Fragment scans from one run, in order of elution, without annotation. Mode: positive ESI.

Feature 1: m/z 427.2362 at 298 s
185.1111 <43>
203.0213 <15>
269.2659 <64>
295.1824 <21>
297.2598 <30>
315.2757 <91>
334.0523 <100>
339.2728 <20>
367.0922 <65>
369.3372 <25>
381.2890 <31>
383.1934 <16>
409.3306 <100>
410.3449 <60>

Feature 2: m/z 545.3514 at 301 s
371.2946 <25>
425.2263 <25>
457.3286 <27>
478.4737 <50>
485.2862 <62>
487.2633 <55>
488.1064 <100>
489.2181 <56>
495.0491 <27>
501.3003 <35>
503.2332 <26>
510.4857 <29>
519.3417 <39>
527.4627 <81>

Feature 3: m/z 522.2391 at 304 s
422.0056 <6>
449.0759 <100>
466.2644 <14>
504.4019 <15>
505.1131 <39>

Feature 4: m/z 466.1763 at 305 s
104.1123 <13>
184.0655 <26>
448.3718 <100>
449.1822 <72>

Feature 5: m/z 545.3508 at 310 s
362.1998 <20>
444.6846 <23>
465.1689 <13>
472.9390 <17>
478.3556 <100>
479.0792 <18>
485.1014 <16>
487.3922 <41>
504.3227 <14>
509.3599 <46>
513.1793 <16>
527.3875 <32>
528.4693 <35>
539.6686 <76>

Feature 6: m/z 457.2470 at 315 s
156.1287 <50>
157.0902 <5>
250.9927 <28>
325.2662 <10>
369.2112 <6>
390.2963 <19>
397.1692 <20>
398.2818 <7>
399.2057 <12>
421.3362 <7>
438.4998 <9>
439.2318 <30>
440.2774 <11>
457.2423 <100>

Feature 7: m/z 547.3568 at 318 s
421.2458 <8>
465.2848 <8>
473.3148 <8>
487.2650 <81>
488.2623 <18>
489.2736 <15>
491.2279 <8>
498.8658 <25>
503.1979 <16>
517.2184 <8>
529.3694 <100>
530.3521 <86>
538.6891 <8>
540.9481 <54>

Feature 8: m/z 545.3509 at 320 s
219.1923 <7>
277.7481 <7>
419.3213 <16>
433.7068 <9>
444.2930 <14>
460.2047 <7>
478.3021 <100>
478.9956 <28>
485.1516 <18>
487.2766 <7>
499.2668 <6>
513.2880 <6>
527.4980 <20>
528.5378 <8>

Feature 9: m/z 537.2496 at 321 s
181.0266 <7>
369.1836 <100>
447.1698 <13>
479.1934 <8>

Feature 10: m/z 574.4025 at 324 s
473.3907 <14>
487.3216 <14>
488.4035 <22>
489.3290 <17>
497.2507 <56>
507.3683 <38>
514.0428 <30>
515.2015 <19>
516.2548 <30>
538.2209 <16>
539.4385 <41>
556.2638 <100>
557.3373 <84>
565.5436 <43>

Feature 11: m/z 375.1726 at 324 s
263.0477 <46>
319.1104 <100>
375.1735 <60>

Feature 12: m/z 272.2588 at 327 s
87.1152 <2>
100.1075 <16>
254.2679 <20>
255.1478 <8>
272.2616 <100>

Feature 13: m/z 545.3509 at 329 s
181.1138 <40>
255.0993 <48>
341.2339 <38>
440.3527 <32>
441.4634 <32>
444.7160 <100>
459.6714 <95>
485.1944 <86>
503.0974 <39>
509.2318 <71>
526.8058 <54>
527.4216 <45>
528.2712 <48>
537.0649 <37>

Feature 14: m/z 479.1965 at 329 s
149.0365 <4>
179.0471 <6>
181.0264 <37>
193.0627 <4>
369.1834 <100>
423.1342 <5>
447.1708 <20>

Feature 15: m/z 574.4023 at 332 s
416.4828 <30>
481.1012 <64>
481.9998 <31>
487.1921 <37>
488.3652 <29>
497.3553 <33>
512.2209 <28>
514.3017 <29>
521.2101 <27>
539.4387 <38>
555.4236 <32>
556.3827 <83>
557.3187 <100>
565.2975 <35>

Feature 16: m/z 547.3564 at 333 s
417.3170 <10>
431.3186 <7>
446.9542 <10>
459.2076 <7>
475.3282 <11>
487.2458 <67>
488.2687 <14>
489.2320 <9>
491.2813 <6>
503.1843 <11>
528.5055 <10>
529.3524 <100>
530.4517 <90>
538.2747 <43>

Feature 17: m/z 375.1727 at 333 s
263.0476 <48>
319.1102 <100>
375.1734 <63>

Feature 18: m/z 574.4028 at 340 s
455.3948 <21>
487.3554 <34>
488.3912 <45>
497.1069 <24>
499.4984 <17>
502.7247 <21>
507.6545 <27>
520.4539 <60>
524.6277 <100>
539.3576 <23>
556.3214 <79>
557.3471 <75>
559.2900 <17>
565.8105 <32>

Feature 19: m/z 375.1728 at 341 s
263.0477 <48>
319.1103 <100>
375.1736 <60>

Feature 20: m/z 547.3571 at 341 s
464.5111 <4>
475.0579 <10>
487.4422 <47>
488.3850 <18>
529.3172 <35>
530.4458 <30>
538.2393 <100>
538.9026 <21>

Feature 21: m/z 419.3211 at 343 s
133.0845 <4>
162.1110 <22>
163.1173 <42>
190.0840 <7>
191.0902 <90>
192.0963 <100>
209.1229 <45>
373.3160 <5>

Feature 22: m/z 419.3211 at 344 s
163.1001 <5>
191.1022 <13>
192.1028 <13>
208.2594 <11>
209.0976 <100>
372.3389 <6>
373.3073 <10>
400.3459 <16>
401.3003 <27>

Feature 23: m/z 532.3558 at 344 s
319.1104 <4>
375.1733 <100>
431.2357 <83>
487.2990 <31>

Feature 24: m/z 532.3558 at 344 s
431.2208 <23>
487.2202 <100>

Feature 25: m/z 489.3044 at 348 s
320.1128 <14>
321.1166 <12>
375.1668 <17>
376.1765 <55>
377.1791 <100>
432.2437 <5>
433.2435 <17>

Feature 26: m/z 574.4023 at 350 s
171.0596 <14>
295.2094 <9>
443.3043 <9>
497.3297 <18>
509.3112 <9>
520.4703 <30>
521.1855 <15>
524.6192 <31>
532.8853 <13>
539.2435 <23>
556.3707 <98>
557.4156 <100>
565.8284 <14>
567.9321 <9>

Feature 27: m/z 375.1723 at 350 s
263.0475 <47>
319.1103 <100>
375.1734 <60>

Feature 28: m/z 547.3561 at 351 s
475.1297 <8>
487.2915 <19>
529.3723 <14>
530.3306 <15>
538.1894 <100>
538.8328 <21>

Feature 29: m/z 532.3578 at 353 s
431.2450 <8>
487.2783 <37>
515.3596 <100>

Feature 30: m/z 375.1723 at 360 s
263.0477 <47>
319.1104 <100>
375.1736 <59>

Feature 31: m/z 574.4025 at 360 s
466.9350 <8>
472.6819 <14>
481.1228 <100>
481.9953 <18>
507.6094 <5>
565.5109 <9>

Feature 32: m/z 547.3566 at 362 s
459.3014 <8>
473.4132 <6>
479.2698 <5>
487.2470 <100>
488.2499 <33>
489.2996 <7>
490.9780 <4>
505.3896 <5>
529.5295 <30>
530.4175 <25>
538.5773 <21>

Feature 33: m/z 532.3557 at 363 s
431.2312 <22>
487.2991 <100>
515.3203 <9>

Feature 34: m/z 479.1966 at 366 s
339.1510 <13>
369.1698 <5>
423.1352 <100>
447.1671 <24>

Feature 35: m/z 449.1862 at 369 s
147.0149 <8>
243.0339 <100>
285.1409 <5>
393.1187 <18>
417.1434 <25>

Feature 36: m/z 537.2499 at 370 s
435.0345 <27>
444.0478 <17>
449.1908 <7>
477.1616 <22>
479.2054 <100>
491.4218 <6>
493.0373 <8>
501.1711 <8>
504.1284 <12>
518.7019 <15>
519.4045 <50>
520.1658 <25>
528.2827 <22>
528.9528 <8>

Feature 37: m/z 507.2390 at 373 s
400.0613 <26>
400.7718 <5>
406.2258 <10>
414.7814 <100>
498.7268 <14>

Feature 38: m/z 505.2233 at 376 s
444.9156 <5>
487.4170 <12>
488.2938 <100>

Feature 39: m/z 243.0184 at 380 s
99.0074 <5>
147.0608 <100>
165.0726 <47>
210.9549 <16>
212.9978 <16>
225.0511 <4>

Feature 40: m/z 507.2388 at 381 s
299.2659 <8>
301.2404 <11>
307.0180 <9>
377.2335 <8>
391.4371 <19>
400.0343 <77>
400.7176 <13>
414.8167 <100>
422.7251 <7>
447.2982 <15>
449.3297 <27>
463.3232 <13>
489.4965 <24>
498.9141 <60>

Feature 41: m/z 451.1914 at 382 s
117.0102 <100>
118.0134 <26>
119.0144 <10>
147.0209 <36>
148.0241 <16>
149.0254 <11>
149.0358 <9>
165.0312 <18>
179.0471 <9>
243.0187 <40>
244.0219 <33>
245.0230 <38>
355.1953 <11>
419.1656 <20>

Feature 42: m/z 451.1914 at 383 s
147.0453 <12>
148.0382 <5>
148.9850 <5>
165.0547 <5>
243.0118 <100>
244.0365 <76>
245.0138 <87>
418.2616 <16>
419.1848 <53>

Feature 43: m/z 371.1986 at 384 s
83.0392 <6>
101.0573 <5>
158.9904 <48>
164.9683 <9>
211.0276 <6>
215.0238 <100>
315.1151 <7>
371.1948 <71>

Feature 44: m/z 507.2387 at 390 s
321.3123 <11>
343.0936 <6>
361.2457 <7>
369.3690 <14>
401.9446 <6>
407.0506 <9>
447.2882 <31>
449.3798 <40>
463.3954 <6>
465.3089 <11>
477.1271 <10>
488.8007 <11>
489.5214 <49>
498.9113 <100>

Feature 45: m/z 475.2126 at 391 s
213.0552 <15>
289.0883 <13>
307.1102 <39>
363.1728 <100>
419.2354 <10>
434.1246 <16>

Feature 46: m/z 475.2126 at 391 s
363.1341 <11>
419.1713 <100>
434.1541 <5>
457.2828 <8>

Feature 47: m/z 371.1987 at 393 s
83.0437 <7>
101.1318 <6>
158.9877 <57>
165.0144 <8>
211.0561 <8>
215.0588 <100>
315.1683 <6>

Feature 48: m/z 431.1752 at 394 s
159.0561 <5>
215.1219 <15>
241.1499 <15>
243.0941 <5>
271.1486 <39>
279.0652 <15>
319.0172 <17>
335.1181 <100>
353.2357 <6>
375.0635 <90>
413.3031 <4>

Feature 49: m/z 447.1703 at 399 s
209.1325 <33>
210.1073 <20>
223.0428 <17>
259.0142 <29>
272.2293 <21>
279.0701 <23>
280.1146 <16>
335.0861 <42>
336.1689 <100>
391.0785 <80>
392.1031 <81>
429.3725 <15>
430.4250 <26>
431.4728 <18>

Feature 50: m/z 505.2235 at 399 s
404.8965 <8>
428.1985 <5>
445.2336 <8>
447.2680 <4>
449.0922 <7>
486.3387 <6>
487.3608 <44>
488.3045 <100>

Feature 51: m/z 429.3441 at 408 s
341.0657 <5>
371.2412 <100>
401.3017 <10>
411.2913 <8>

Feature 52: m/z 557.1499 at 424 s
350.9672 <64>
371.1785 <10>
525.0980 <78>
538.8020 <6>
539.4577 <100>
540.4106 <34>

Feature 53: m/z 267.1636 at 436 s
109.0938 <16>
123.1309 <48>
169.0665 <73>
183.0878 <28>
185.1118 <10>
197.2283 <33>
203.2288 <12>
207.1167 <18>
209.1530 <25>
211.1552 <51>
221.0645 <13>
225.1617 <32>
231.2263 <22>
249.1760 <100>

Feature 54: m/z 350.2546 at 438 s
143.0975 <6>
144.1293 <6>
171.0966 <100>
218.1047 <91>
332.2534 <5>

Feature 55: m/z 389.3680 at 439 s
132.1217 <4>
133.1278 <68>
162.1433 <39>
179.1700 <33>
298.3055 <3>
325.3161 <5>
343.3268 <3>
371.3598 <3>
372.3424 <9>
389.3692 <100>

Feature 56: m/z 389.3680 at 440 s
133.1195 <77>
162.1703 <15>
179.2114 <17>
298.3322 <11>
325.3242 <25>
343.3592 <100>
371.3355 <65>
372.3299 <54>

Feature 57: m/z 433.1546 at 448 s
215.1380 <12>
223.0538 <10>
244.9582 <13>
271.1987 <6>
279.0795 <33>
321.0155 <35>
335.1475 <44>
377.0844 <100>
401.3329 <8>

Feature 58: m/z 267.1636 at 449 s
123.0852 <23>
169.0824 <44>
183.1915 <10>
197.2389 <8>
203.1754 <10>
207.1389 <11>
209.0479 <19>
211.2306 <19>
221.1962 <12>
225.0934 <22>
231.1890 <19>
239.2264 <9>
249.1713 <100>
264.1989 <11>

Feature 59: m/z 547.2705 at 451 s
487.3891 <12>
489.2409 <8>
491.1303 <100>
511.4290 <6>
529.3184 <54>
530.4267 <38>

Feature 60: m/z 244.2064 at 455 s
123.0554 <7>
140.1546 <7>
147.1646 <8>
163.1043 <17>
174.2022 <14>
181.0835 <12>
185.0749 <11>
186.1870 <7>
187.0687 <12>
200.9274 <9>
202.0237 <16>
209.1279 <14>
226.2651 <100>
227.2009 <69>

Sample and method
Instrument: LTQ Velos ETD
Method: lipidomics LC-MS/MS positive mode
Run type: pooled QC
Project: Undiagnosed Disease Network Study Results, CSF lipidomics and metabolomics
